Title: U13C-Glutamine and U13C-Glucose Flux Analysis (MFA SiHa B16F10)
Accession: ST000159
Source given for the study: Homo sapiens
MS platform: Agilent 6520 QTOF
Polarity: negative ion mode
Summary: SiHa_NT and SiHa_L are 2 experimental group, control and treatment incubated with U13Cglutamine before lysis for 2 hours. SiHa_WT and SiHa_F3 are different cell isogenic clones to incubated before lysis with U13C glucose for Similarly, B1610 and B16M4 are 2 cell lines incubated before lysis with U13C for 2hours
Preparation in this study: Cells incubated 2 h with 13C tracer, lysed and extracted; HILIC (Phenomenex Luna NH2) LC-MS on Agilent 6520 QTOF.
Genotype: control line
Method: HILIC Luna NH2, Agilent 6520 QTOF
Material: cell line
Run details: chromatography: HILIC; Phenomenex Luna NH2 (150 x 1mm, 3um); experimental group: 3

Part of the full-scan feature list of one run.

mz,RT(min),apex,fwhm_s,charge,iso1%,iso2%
381.229,3.05,3.4e3,17,-,-,-
791.487,3.07,3.3e3,19,1,58,-
259.111,3.07,2.0e3,67,-,-,-
193.058,3.07,1.9e3,24,-,-,-
429.082,3.07,1.3e3,13,-,-,-
614.452,3.07,1.2e3,20,-,-,-
818.507,3.07,1.2e3,14,-,-,-
567.200,3.09,2.1e3,26,-,-,-
263.100,3.09,1.4e3,27,-,-,-
281.106,3.09,1.1e3,7,-,-,-
397.225,3.10,2.4e3,16,1,26,-
281.160,3.10,1.7e3,14,-,-,-
527.301,3.10,1.3e3,16,-,-,-
696.540,3.10,1.2e3,17,-,-,-
368.115,3.12,2.7e3,81,-,-,-
475.133,3.12,1.4e3,38,-,-,-
455.271,3.12,1.4e3,13,-,-,-
275.105,3.12,1.1e3,27,-,-,-
834.582,3.12,1.0e3,7,-,-,-
411.241,3.14,2.4e3,16,-,-,-
660.843,3.14,2.3e3,14,1,30,78
250.143,3.14,1.4e3,12,-,-,-
845.533,3.14,1.2e3,19,-,-,-
725.496,3.14,1.1e3,6,-,-,-
810.530,3.14,1.1e3,23,-,-,-
380.155,3.15,1.7e3,16,-,-,-
363.218,3.15,1.2e3,10,-,-,-
504.309,3.15,1.1e3,17,-,-,-
253.087,3.15,1.1e3,28,-,-,-
501.284,3.17,1.8e3,22,-,-,-
404.146,3.17,1.3e3,30,-,-,-
343.115,3.17,1.1e3,14,-,-,-
524.279,3.19,2.7e3,19,1,40,-
526.293,3.19,2.7e3,15,-,-,-
432.275,3.19,1.4e3,23,-,-,-
439.282,3.19,1.3e3,6,-,-,-
498.261,3.19,1.2e3,20,-,-,-
495.335,3.19,1.1e3,21,-,-,-
222.051,3.19,1.1e3,29,-,-,-
474.360,3.20,3.2e3,14,1,33,28
437.280,3.20,3.0e3,22,-,-,-
315.120,3.20,2.2e3,20,-,-,-
476.279,3.20,1.6e3,20,-,-,-
493.324,3.20,1.5e3,15,-,-,-
502.292,3.22,2.7e3,20,-,-,-
731.492,3.22,2.3e3,15,-,-,-
492.346,3.22,1.8e3,19,-,-,-
836.546,3.22,1.7e3,22,1,67,-
732.512,3.22,1.6e3,37,-,-,-
455.281,3.22,1.3e3,15,-,-,-
446.324,3.22,1.3e3,11,-,-,-
796.522,3.25,3.3e3,38,-,-,-
283.088,3.25,1.7e3,41,-,-,-
150.933,3.25,1.3e3,99,-,-,-
767.491,3.27,2.6e3,20,-,-,-
152.001,3.29,2.0e3,72,-,-,-
566.207,3.29,1.3e3,12,-,-,-
399.120,3.29,1.2e3,11,-,-,-
483.121,3.29,1.1e3,37,-,-,-
413.124,3.29,1.0e3,28,-,-,-
217.035,3.30,2.9e3,35,-,-,-
345.128,3.30,2.4e3,71,-,-,-
847.550,3.30,1.3e3,19,-,-,-
566.201,3.30,1.1e3,34,-,-,-
222.049,3.32,1.3e3,17,-,-,-
390.271,3.34,2.9e3,11,-,-,-
243.060,3.34,1.2e3,22,-,-,-
758.524,3.35,1.3e3,15,-,-,-
297.152,3.37,3.3e3,17,-,-,-
220.051,3.37,3.0e3,102,-,-,-
735.501,3.37,1.9e3,13,-,-,-
784.549,3.37,1.3e3,8,-,-,-
392.281,3.37,1.3e3,19,-,-,-
399.117,3.37,1.2e3,35,-,-,-
766.533,3.39,1.6e3,9,-,-,-
281.110,3.39,1.3e3,11,-,-,-
237.112,3.39,1.2e3,11,-,-,-
786.538,3.40,3.1e3,31,-,-,-
691.456,3.40,2.0e3,26,1,57,-
227.031,3.40,1.5e3,42,-,-,-
291.197,3.40,1.1e3,11,-,-,-
824.547,3.42,2.2e3,24,-,-,-
287.000,3.42,1.6e3,40,-,-,-
388.251,3.44,1.8e3,19,-,-,-
768.519,3.45,1.4e3,14,-,-,-
862.573,3.45,1.1e3,17,-,-,-
792.541,3.45,1.1e3,10,-,-,-
305.009,3.47,2.1e3,37,-,-,-
731.515,3.47,2.0e3,25,-,-,-
812.547,3.47,1.7e3,29,-,-,-
783.559,3.49,3.8e3,21,-,-,-
729.520,3.49,1.9e3,27,-,-,-
662.475,3.49,1.2e3,25,-,-,-
275.104,3.49,1.2e3,31,-,-,-
811.546,3.50,1.6e3,28,-,-,-
758.537,3.50,1.4e3,8,-,-,-
530.325,3.50,1.1e3,17,-,-,-
355.284,3.50,1.1e3,14,-,-,-
362.238,3.50,1.0e3,19,-,-,-
724.505,3.52,2.2e3,53,-,-,-
967.604,3.52,1.2e3,25,-,-,-
766.541,3.54,2.3e3,35,-,-,-
354.245,3.54,1.0e3,18,-,-,-
784.560,3.55,1.8e3,23,-,-,-
312.167,3.55,1.5e3,9,-,-,-
465.305,3.55,1.4e3,9,-,-,-
353.150,3.55,1.4e3,11,-,-,-
376.214,3.55,1.2e3,22,-,-,-
767.535,3.57,1.7e3,18,1,79,-
730.524,3.57,1.2e3,43,-,-,-
702.502,3.57,1.2e3,16,-,-,-
513.318,3.59,2.9e3,21,-,-,-
208.071,3.59,1.6e3,62,-,-,-
227.097,3.60,2.5e3,10,-,-,-
616.470,3.60,2.0e3,24,-,-,-
121.031,3.60,1.6e3,20,-,-,-
696.483,3.60,1.1e3,18,-,-,-
705.500,3.60,1.1e3,10,-,-,-
286.104,3.60,1.0e3,12,-,-,-
207.136,3.62,3.6e3,18,-,-,-
307.263,3.62,3.3e3,19,-,-,-
151.060,3.62,2.9e3,54,-,-,-
134.046,3.62,2.4e3,29,-,-,-
699.488,3.62,1.9e3,12,-,-,-
643.437,3.62,1.6e3,25,-,-,-
739.517,3.64,2.6e3,42,-,-,-
308.188,3.64,1.5e3,18,-,-,-
272.100,3.64,1.3e3,59,-,-,-
793.540,3.64,1.2e3,10,1,68,-
285.043,3.64,1.1e3,25,-,-,-
305.248,3.65,3.7e3,20,-,-,-
329.249,3.65,3.3e3,22,-,-,-
230.996,3.65,2.9e3,16,-,-,-
358.241,3.65,2.6e3,20,-,-,-
807.577,3.65,1.8e3,34,1,63,-
201.023,3.65,1.7e3,15,-,-,-
146.027,3.65,1.6e3,93,-,-,-
199.081,3.65,1.3e3,14,-,-,-
222.047,3.65,1.1e3,21,-,-,-
806.554,3.65,1.1e3,36,-,-,-
328.234,3.67,3.4e3,20,-,-,-
514.316,3.67,2.6e3,23,-,-,-
465.167,3.67,1.9e3,11,-,-,-
489.315,3.67,1.4e3,20,-,-,-
708.492,3.67,1.3e3,11,-,-,-
826.564,3.67,1.3e3,41,-,-,-
475.138,3.67,1.2e3,11,-,-,-
227.033,3.67,1.0e3,6,-,-,-
311.291,3.69,2.8e3,20,-,-,-
301.216,3.69,2.6e3,15,-,-,-
61.989,3.69,1.2e3,33,-,-,-
468.335,3.70,3.4e3,22,-,-,-
245.096,3.70,1.7e3,55,-,-,-
310.279,3.70,1.7e3,23,-,-,-
271.228,3.70,1.6e3,26,-,-,-
707.494,3.70,1.6e3,21,-,-,-
295.262,3.70,1.3e3,20,-,-,-
306.251,3.70,1.2e3,18,-,-,-
287.269,3.70,1.1e3,16,-,-,-
765.549,3.72,3.7e3,32,-,-,-
688.500,3.72,2.1e3,22,-,-,-
180.058,3.72,1.7e3,8,-,-,-
502.297,3.72,1.5e3,19,-,-,-
553.192,3.72,1.2e3,90,-,-,-
370.134,3.72,1.2e3,16,-,-,-
710.484,3.72,1.1e3,31,-,-,-
464.325,3.72,1.1e3,8,-,-,-
558.210,3.74,2.6e3,81,-,-,-
377.230,3.74,1.9e3,23,-,-,-
365.341,3.74,1.9e3,19,-,-,-
495.351,3.74,1.7e3,19,-,-,-
813.559,3.74,1.5e3,46,-,-,-
792.551,3.74,1.5e3,55,-,-,-
113.024,3.75,3.6e3,85,-,-,-
371.151,3.75,3.2e3,60,-,-,-
832.650,3.75,3.2e3,26,-,-,-
825.561,3.75,2.0e3,24,-,-,-
740.528,3.75,2.0e3,17,-,-,-
714.505,3.75,1.7e3,38,1,48,-
339.324,3.75,1.4e3,18,-,-,-
466.323,3.75,1.3e3,15,-,-,-
171.135,3.75,1.1e3,11,-,-,-
227.099,3.77,3.3e3,14,-,-,-
267.236,3.77,2.4e3,12,-,-,-
728.518,3.77,2.0e3,26,-,-,-
465.313,3.77,1.9e3,19,-,-,-
241.073,3.77,1.5e3,18,-,-,-
475.131,3.77,1.4e3,13,-,-,-
461.310,3.77,1.3e3,18,-,-,-
209.074,3.77,1.0e3,5,-,-,-
289.276,3.77,1.0e3,16,-,-,-
286.100,3.79,1.0e3,17,-,-,-
227.096,3.80,3.3e3,40,-,-,-
265.265,3.80,2.4e3,18,-,-,-
463.324,3.80,1.7e3,22,-,-,-
399.220,3.80,1.1e3,14,-,-,-
493.333,3.80,1.1e3,26,-,-,-
277.221,3.80,1.0e3,14,-,-,-
259.245,3.82,3.2e3,19,-,-,-
288.053,3.82,2.5e3,87,-,-,-
